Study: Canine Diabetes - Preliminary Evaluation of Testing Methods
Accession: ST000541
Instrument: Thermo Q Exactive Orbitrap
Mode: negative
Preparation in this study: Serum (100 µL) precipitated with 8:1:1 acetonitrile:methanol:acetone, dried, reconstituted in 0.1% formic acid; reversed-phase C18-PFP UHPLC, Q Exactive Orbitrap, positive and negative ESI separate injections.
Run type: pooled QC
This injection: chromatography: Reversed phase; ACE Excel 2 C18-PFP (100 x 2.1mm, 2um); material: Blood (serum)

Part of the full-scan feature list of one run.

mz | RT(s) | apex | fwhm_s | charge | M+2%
176.8369 | 44 | 1.5e5 | 2 | - | -
236.9685 | 44 | 8.9e4 | 1 | - | -
170.9740 | 44 | 8.7e4 | 2 | - | -
268.9649 | 44 | 7.2e4 | 2 | - | -
223.0365 | 44 | 5.3e4 | 1 | - | -
308.9129 | 44 | 3.7e4 | 2 | - | -
177.8448 | 44 | 3.6e4 | 1 | - | -
235.9727 | 44 | 3.6e4 | 1 | - | -
166.0276 | 44 | 2.5e5 | 2 | - | -
203.7987 | 44 | 2.0e5 | 3 | - | -
78.9508 | 44 | 1.9e5 | 3 | - | -
132.8679 | 44 | 1.7e5 | 5 | - | -
170.8333 | 44 | 1.5e5 | 3 | - | -
276.9952 | 44 | 1.4e5 | 2 | - | -
280.9755 | 44 | 1.1e5 | 1 | - | -
168.8363 | 44 | 1.0e5 | 3 | - | -
279.9793 | 44 | 8.8e4 | 1 | - | -
172.8427 | 44 | 8.7e4 | 3 | - | -
132.9220 | 44 | 8.6e4 | 3 | - | -
188.9847 | 44 | 7.8e4 | 3 | - | -
170.9451 | 44 | 6.4e4 | 3 | - | -
254.9792 | 44 | 3.7e4 | 3 | - | -
118.9390 | 44 | 3.6e4 | 2 | - | -
98.9665 | 44 | 5.4e4 | 3 | - | -
275.9989 | 44 | 4.6e4 | 1 | - | -
108.9018 | 44 | 4.5e4 | 2 | - | -
252.8435 | 44 | 3.9e4 | 3 | - | -
261.0225 | 44 | 2.0e5 | 2 | - | -
260.0264 | 44 | 1.3e5 | 2 | - | -
168.8499 | 44 | 9.5e4 | 3 | 1 | -
136.8629 | 44 | 7.1e4 | 4 | - | -
248.9871 | 44 | 5.8e4 | 2 | - | -
125.8731 | 44 | 5.6e4 | 5 | - | -
229.9798 | 44 | 4.7e4 | 3 | - | -
158.8924 | 45 | 1.4e5 | 4 | - | -
105.0168 | 45 | 8.9e4 | 3 | - | -
289.0195 | 45 | 8.6e4 | 2 | - | -
174.9864 | 45 | 8.6e4 | 3 | - | -
200.0091 | 45 | 8.0e4 | 2 | - | -
249.0649 | 45 | 6.5e4 | 3 | - | -
221.0090 | 45 | 4.9e4 | 2 | - | -
178.8782 | 45 | 4.5e4 | 2 | - | -
180.8754 | 45 | 4.2e4 | 3 | - | -
185.9729 | 45 | 3.4e4 | 2 | - | -
275.0916 | 45 | 2.3e5 | 2 | 1 | 32
139.9975 | 45 | 1.9e5 | 1 | - | -
290.0161 | 45 | 1.6e5 | 2 | - | -
291.0120 | 45 | 1.2e5 | 1 | - | -
362.0305 | 45 | 9.0e4 | 2 | - | -
190.9992 | 45 | 8.0e4 | 2 | - | -
244.0162 | 45 | 5.1e4 | 1 | - | -
235.0054 | 45 | 4.1e4 | 1 | - | -
243.9904 | 45 | 3.9e4 | 3 | - | -
232.0937 | 45 | 3.6e4 | 2 | - | -
252.7744 | 45 | 3.3e4 | 2 | - | -
274.9828 | 45 | 1.4e5 | 2 | - | -
175.0091 | 45 | 1.3e5 | 3 | - | -
131.0132 | 45 | 1.2e5 | 2 | - | -
170.8469 | 45 | 9.5e4 | 3 | - | -
130.0173 | 45 | 8.7e4 | 2 | - | -
158.9913 | 45 | 5.9e4 | 2 | - | -
104.0206 | 45 | 4.5e4 | 3 | - | -
144.8696 | 45 | 2.3e5 | 4 | - | -
146.8667 | 45 | 2.2e5 | 4 | - | -
297.0734 | 45 | 1.8e5 | 2 | 1 | 33
126.9036 | 45 | 1.5e5 | 4 | - | -
172.0058 | 45 | 1.1e5 | 4 | - | -
273.9871 | 45 | 1.1e5 | 2 | - | -
186.9693 | 45 | 8.9e4 | 2 | - | -
148.8637 | 45 | 8.0e4 | 4 | - | -
213.0180 | 45 | 7.6e4 | 2 | - | -
214.0141 | 45 | 7.0e4 | 2 | - | -
351.0922 | 45 | 6.3e4 | 2 | - | -
159.9933 | 45 | 5.5e4 | 2 | - | -
172.9897 | 45 | 3.7e4 | 2 | - | -
218.9933 | 45 | 3.6e4 | 2 | - | -
329.1101 | 46 | 1.8e5 | 3 | 1 | -
113.9880 | 46 | 1.5e5 | 3 | - | -
128.0354 | 46 | 1.4e5 | 2 | - | -
200.8852 | 46 | 1.3e5 | 3 | - | -
230.9760 | 46 | 9.2e4 | 3 | - | -
128.9007 | 46 | 8.7e4 | 4 | - | -
152.8840 | 46 | 8.0e4 | 4 | - | -
174.8396 | 46 | 7.0e4 | 3 | - | -
212.8571 | 46 | 4.0e4 | 3 | - | -
214.8535 | 46 | 3.6e4 | 2 | - | -
198.8882 | 46 | 1.7e5 | 4 | - | -
252.9069 | 46 | 1.6e5 | 3 | - | -
134.8654 | 46 | 1.5e5 | 6 | - | -
96.9218 | 46 | 1.1e5 | 4 | - | -
258.0227 | 46 | 1.1e5 | 2 | - | -
206.0012 | 46 | 8.7e4 | 2 | - | -
219.9691 | 46 | 8.0e4 | 2 | - | -
134.9433 | 46 | 5.4e4 | 4 | - | -
148.9897 | 46 | 4.5e4 | 4 | - | -
225.9863 | 46 | 4.0e4 | 2 | - | -
102.0557 | 46 | 3.7e4 | 2 | - | -
184.0059 | 46 | 3.3e4 | 3 | - | -
215.9954 | 46 | 1.6e5 | 4 | 1 | -
150.9627 | 46 | 1.0e5 | 67 | - | -
